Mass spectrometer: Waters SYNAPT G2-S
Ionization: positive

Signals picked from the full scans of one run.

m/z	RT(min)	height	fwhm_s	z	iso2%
425.136	11.84	2.6e2	23	-	-
425.128	11.84	2.5e2	20	-	-
140.069	11.84	2.3e2	36	-	-
203.127	11.84	1.9e2	44	-	-
332.207	11.84	1.7e2	20	-	-
267.119	11.84	1.7e2	44	-	-
692.836	11.84	1.1e2	28	-	-
469.325	11.89	8.5e2	21	-	-
185.116	11.89	3.4e2	36	-	-
744.689	11.89	2.2e2	36	-	-
302.165	11.89	2.2e2	36	-	-
280.095	11.89	2.2e2	55	-	-
253.138	11.89	1.6e2	42	-	-
180.066	11.89	1.5e2	31	-	-
243.940	11.97	3.8e2	87	-	-
136.021	11.97	3.2e2	138	-	-
135.091	11.97	2.3e2	67	-	-
134.095	11.97	2.2e2	114	-	-
258.139	11.97	2.2e2	44	-	-
262.114	11.97	2.1e2	32	-	-
269.206	11.97	2.0e2	98	-	-
180.078	11.97	2.0e2	28	-	-
313.237	11.97	1.8e2	31	-	-
210.083	11.97	1.5e2	102	-	-
116.052	11.97	1.4e2	52	-	-
745.602	11.97	1.1e2	23	-	-
243.122	12.03	5.7e2	19	-	-
669.959	12.03	4.1e2	24	-	-
182.189	12.03	2.5e2	24	-	-
124.075	12.03	2.4e2	39	-	-
159.100	12.03	2.1e2	63	-	-
305.173	12.03	1.8e2	55	-	-
164.082	12.03	1.5e2	47	-	-
277.138	12.03	1.5e2	63	-	-
294.171	12.03	1.1e2	28	-	-
106.064	12.03	1.1e2	31	-	-
263.160	12.11	3.6e2	71	-	-
221.160	12.11	2.7e2	55	-	-
149.106	12.11	2.3e2	91	-	-
231.139	12.11	1.6e2	36	-	-
319.221	12.11	1.3e2	39	-	-
285.205	12.16	3.6e2	36	-	-
207.097	12.16	3.5e2	52	-	-
309.162	12.16	3.2e2	19	-	-
289.178	12.16	2.7e2	23	-	-
190.108	12.16	2.6e2	102	-	-
207.121	12.16	2.3e2	39	-	-
470.330	12.16	2.2e2	15	-	-
263.123	12.16	2.1e2	67	-	-
262.179	12.16	2.1e2	106	-	-
413.323	12.16	2.0e2	47	-	-
219.107	12.16	1.8e2	42	-	-
323.181	12.16	1.8e2	32	-	-
179.115	12.16	1.6e2	58	-	-
298.242	12.16	1.4e2	47	-	-
612.176	12.22	1.7e3	11	-	-
279.191	12.22	5.2e2	94	-	-
355.150	12.22	4.2e2	32	-	-
291.192	12.22	3.0e2	52	-	-
277.101	12.22	3.0e2	50	-	-
605.532	12.22	2.5e2	42	-	-
249.138	12.22	2.3e2	36	-	-
194.128	12.22	2.0e2	87	-	-
237.109	12.22	2.0e2	24	-	-
351.151	12.22	1.6e2	31	-	-
206.139	12.22	1.4e2	42	-	-
179.155	12.22	1.4e2	32	-	-
361.247	12.22	1.3e2	44	-	-
279.157	12.30	3.1e2	55	-	-
251.124	12.30	2.9e2	97	-	-
831.735	12.30	2.2e2	23	-	-
214.111	12.30	1.7e2	58	-	-
311.216	12.30	1.6e2	87	-	-
183.112	12.30	1.6e2	36	-	-
123.941	12.30	1.4e2	44	-	-
719.534	12.30	1.3e2	36	-	-
149.022	12.30	1.3e2	52	-	-
139.049	12.30	1.2e2	36	-	-
326.375	12.35	2.8e2	79	-	-
773.618	12.35	2.7e2	50	-	-
166.122	12.35	1.8e2	36	-	-
313.156	12.35	1.7e2	23	-	-
231.146	12.35	1.7e2	99	-	-
675.507	12.35	1.6e2	60	-	-
214.149	12.35	1.4e2	44	-	-
698.477	12.43	3.6e2	16	-	-
325.270	12.43	3.1e2	32	-	-
258.277	12.43	3.0e2	63	-	-
226.155	12.43	2.5e2	24	-	-
175.123	12.43	2.4e2	32	-	-
825.766	12.43	2.4e2	149	-	-
316.179	12.43	2.0e2	36	-	-
184.111	12.43	2.0e2	58	-	-
493.342	12.43	1.6e2	36	-	-
815.646	12.43	1.6e2	32	-	-
200.237	12.49	3.4e2	28	-	-
161.107	12.49	2.4e2	28	-	-
231.136	12.49	2.2e2	47	-	-
394.300	12.49	2.1e2	31	-	-
218.107	12.56	5.2e2	31	-	-
830.733	12.56	4.6e2	19	-	-
354.282	12.56	4.6e2	115	-	-
165.101	12.56	3.4e2	50	-	-
249.181	12.56	3.1e2	44	-	-
244.121	12.56	3.0e2	55	-	-
399.247	12.56	2.2e2	23	-	-
267.154	12.56	1.9e2	28	-	-
360.358	12.56	1.9e2	32	-	-
375.215	12.56	1.9e2	36	-	-
281.050	12.56	1.4e2	28	-	-
293.134	12.56	1.3e2	79	-	-
275.158	12.56	1.1e2	19	-	-
684.196	12.62	2.0e3	16	1	54
156.080	12.62	3.3e2	11	-	-
250.176	12.62	3.1e2	50	-	-
321.235	12.62	2.7e2	28	-	-
824.757	12.62	2.6e2	31	-	-
289.123	12.62	2.4e2	138	-	-
689.522	12.62	2.3e2	63	-	-
257.097	12.62	1.7e2	40	-	-
284.330	12.62	1.5e2	39	-	-
155.117	12.62	1.5e2	15	-	-
706.125	12.62	1.4e2	16	-	-
233.114	12.62	1.2e2	44	-	-
137.107	12.68	6.8e2	133	-	-
150.102	12.68	5.6e2	58	-	-
550.624	12.68	4.7e2	24	-	-
746.595	12.68	3.6e2	23	-	-
329.155	12.68	2.0e2	44	-	-
237.166	12.68	2.0e2	34	-	-
689.534	12.68	1.7e2	28	-	-
280.095	12.68	1.6e2	31	-	-
744.690	12.68	1.5e2	23	-	-
467.199	12.76	1.5e3	16	-	-
771.603	12.76	6.4e2	39	-	-
689.490	12.76	3.1e2	15	-	-
323.179	12.76	2.1e2	32	-	-
181.108	12.76	2.0e2	50	-	-
164.106	12.76	1.9e2	106	-	-
259.092	12.76	1.6e2	52	-	-
228.265	12.76	1.3e2	36	-	-
111.091	12.81	5.9e2	252	-	-
399.176	12.81	2.0e2	31	-	-
200.182	12.81	1.7e2	58	-	-
138.054	12.81	1.6e2	31	-	-
226.215	12.81	1.5e2	55	-	-
363.249	12.81	1.5e2	24	-	-
663.447	12.89	2.0e3	16	1	-
745.586	12.89	6.3e2	32	1	-
262.109	12.89	1.6e2	39	-	-
204.111	12.89	1.5e2	24	-	-
274.169	12.95	3.8e2	55	-	-
831.731	12.95	1.9e2	28	-	-
253.137	12.95	1.9e2	28	-	-
277.137	12.95	1.7e2	36	-	-
221.072	12.95	1.5e2	24	-	-
405.171	12.95	1.2e2	31	-	-
307.186	13.02	4.3e2	91	-	-
325.197	13.02	3.8e2	62	-	-
150.103	13.02	3.4e2	24	-	-
291.154	13.02	2.0e2	42	-	-
797.615	13.02	1.8e2	28	-	-
176.142	13.02	1.5e2	55	-	-
175.083	13.02	1.4e2	47	-	-
231.119	13.08	4.8e2	42	-	-
375.210	13.08	3.1e2	44	-	-
287.144	13.08	2.9e2	58	-	-
236.167	13.14	4.7e2	32	-	-
152.116	13.14	4.2e2	31	-	-
269.134	13.14	2.4e2	32	-	-
387.134	13.14	2.1e2	20	-	-
371.160	13.21	2.0e3	28	1	-
128.143	13.21	1.0e3	20	-	-
830.722	13.21	1.0e3	16	-	-
393.294	13.21	6.0e2	25	-	-
218.107	13.21	5.6e2	24	-	-
259.113	13.21	4.3e2	16	-	-
329.192	13.21	3.8e2	11	-	-
361.146	13.21	2.2e2	39	-	-
277.104	13.21	2.1e2	23	-	-
675.508	13.21	2.0e2	15	-	-
241.176	13.21	2.0e2	67	-	-
216.921	13.27	2.1e3	16	-	-
110.071	13.27	8.9e2	13	-	-
107.966	13.27	7.0e2	28	-	-
243.939	13.27	7.0e2	20	-	-
218.919	13.27	6.0e2	20	-	-
146.979	13.27	5.6e2	39	-	-
305.153	13.27	5.6e2	13	-	-
845.690	13.27	4.7e2	13	-	-
178.121	13.27	4.1e2	20	-	-
279.155	13.27	4.0e2	16	-	-
103.955	13.35	2.1e3	36	-	-
121.039	13.35	1.3e3	21	-	-
110.008	13.41	1.3e3	12	-	-
105.953	13.41	1.0e3	35	-	-
122.963	13.49	1.2e3	16	-	-
109.969	13.49	1.1e3	20	-	-
133.063	13.49	7.7e2	33	-	-
104.009	13.49	5.0e2	28	-	-
125.963	13.55	5.1e2	20	-	-
115.978	13.55	4.7e2	33	-	-
179.989	13.60	9.5e2	55	-	-
123.040	13.60	2.7e2	33	-	-
111.009	13.60	2.3e2	20	-	-
202.425	13.60	2.1e2	24	-	-
230.888	13.68	1.7e3	28	-	-
102.012	13.68	1.7e3	39	-	-
116.975	13.68	1.2e3	47	-	-
239.956	13.68	6.6e2	24	-	-
280.982	13.68	4.8e2	28	-	-
160.964	13.68	4.8e2	39	-	-
124.976	13.68	2.5e2	36	-	-
182.428	13.68	2.1e2	28	-	-
146.950	13.74	4.5e2	23	-	-
176.934	13.74	3.1e2	31	-	-
198.396	13.74	2.1e2	28	-	-
172.976	13.82	1.2e3	36	-	-
111.968	13.82	9.7e2	35	-	-
192.919	13.82	5.7e2	16	-	-
217.858	13.82	4.3e2	47	-	-
201.925	13.82	4.0e2	23	-	-
228.890	13.82	3.7e2	28	-	-
112.978	13.82	3.4e2	31	-	-
193.946	13.82	3.1e2	44	-	-
173.868	13.82	2.6e2	31	-	-
124.035	13.82	2.4e2	35	-	-
247.892	13.87	1.0e3	60	-	-
192.930	13.87	6.6e2	31	-	-
135.991	13.87	6.2e2	36	-	-
275.886	13.87	6.0e2	31	-	-
234.861	13.87	5.7e2	28	-	-
173.930	13.87	5.6e2	40	-	-
168.917	13.87	5.4e2	31	-	-
258.884	13.87	5.2e2	28	-	-
250.953	13.87	5.1e2	47	-	-
295.835	13.87	4.8e2	20	-	-
411.754	13.87	4.4e2	36	-	-
368.827	13.87	4.0e2	23	-	-
218.865	13.87	3.3e2	36	-	-
284.849	13.87	2.7e2	36	-	-
269.876	13.87	2.5e2	28	-	-
160.951	13.87	1.8e2	23	-	-
262.856	13.95	6.5e2	52	-	-
367.825	13.95	5.9e2	63	-	-
201.955	13.95	5.1e2	47	-	-
303.881	13.95	4.6e2	36	-	-
197.907	13.95	4.5e2	51	-	-
396.789	13.95	4.5e2	36	-	-
329.841	13.95	3.9e2	28	-	-
369.830	13.95	3.4e2	36	-	-
149.956	13.95	3.4e2	28	-	-
113.940	13.95	2.8e2	59	-	-
408.850	13.95	2.8e2	23	-	-
228.882	13.95	2.8e2	24	-	-
226.393	13.95	2.4e2	16	-	-
280.859	13.95	2.3e2	28	-	-
347.854	13.95	2.2e2	44	-	-
115.938	13.95	1.7e2	47	-	-
131.950	14.01	9.7e2	36	-	-
251.902	14.01	9.6e2	32	-	-
246.891	14.01	7.1e2	24	-	-
329.844	14.01	5.0e2	60	-	-
183.915	14.01	4.6e2	39	-	-
185.926	14.01	3.4e2	39	-	-
276.881	14.01	3.2e2	32	-	-
185.892	14.01	3.0e2	28	-	-
172.861	14.01	2.8e2	44	-	-
261.916	14.01	2.1e2	34	-	-
204.947	14.01	2.0e2	24	-	-
309.849	14.01	1.9e2	32	-	-
307.858	14.07	1.2e3	36	-	-
177.899	14.07	4.3e2	24	-	-
322.886	14.07	2.7e2	28	-	-
193.419	14.07	2.5e2	39	-	-
263.905	14.07	2.3e2	47	-	-
243.894	14.07	2.2e2	39	-	-
387.839	14.07	1.9e2	31	-	-
440.820	14.07	1.8e2	28	-	-
188.937	14.14	8.8e2	47	-	-
311.833	14.14	5.1e2	36	-	-
288.914	14.14	5.1e2	52	-	-
287.096	14.14	3.6e2	36	-	-
180.985	14.14	3.3e2	55	-	-
310.929	14.14	2.6e2	31	-	-
168.924	14.14	2.6e2	47	-	-
355.800	14.14	2.5e2	47	-	-
336.860	14.14	2.5e2	24	-	-
183.931	14.14	2.3e2	39	-	-
361.815	14.14	2.0e2	63	-	-
192.922	14.20	6.8e2	20	-	-
130.977	14.20	3.1e2	44	-	-
207.931	14.20	1.3e2	52	-	-
310.936	14.28	4.5e2	60	-	-
170.978	14.28	2.1e2	20	-	-
141.072	14.28	1.7e2	28	-	-
267.369	14.33	1.7e2	23	-	-
347.847	14.41	2.6e2	36	-	-
267.876	14.41	2.3e2	23	-	-
226.951	14.47	1.5e2	28	-	-
215.919	14.47	1.2e2	23	-	-
231.891	14.53	2.9e2	28	-	-
227.948	14.53	2.5e2	55	-	-
192.933	14.60	3.8e2	20	-	-
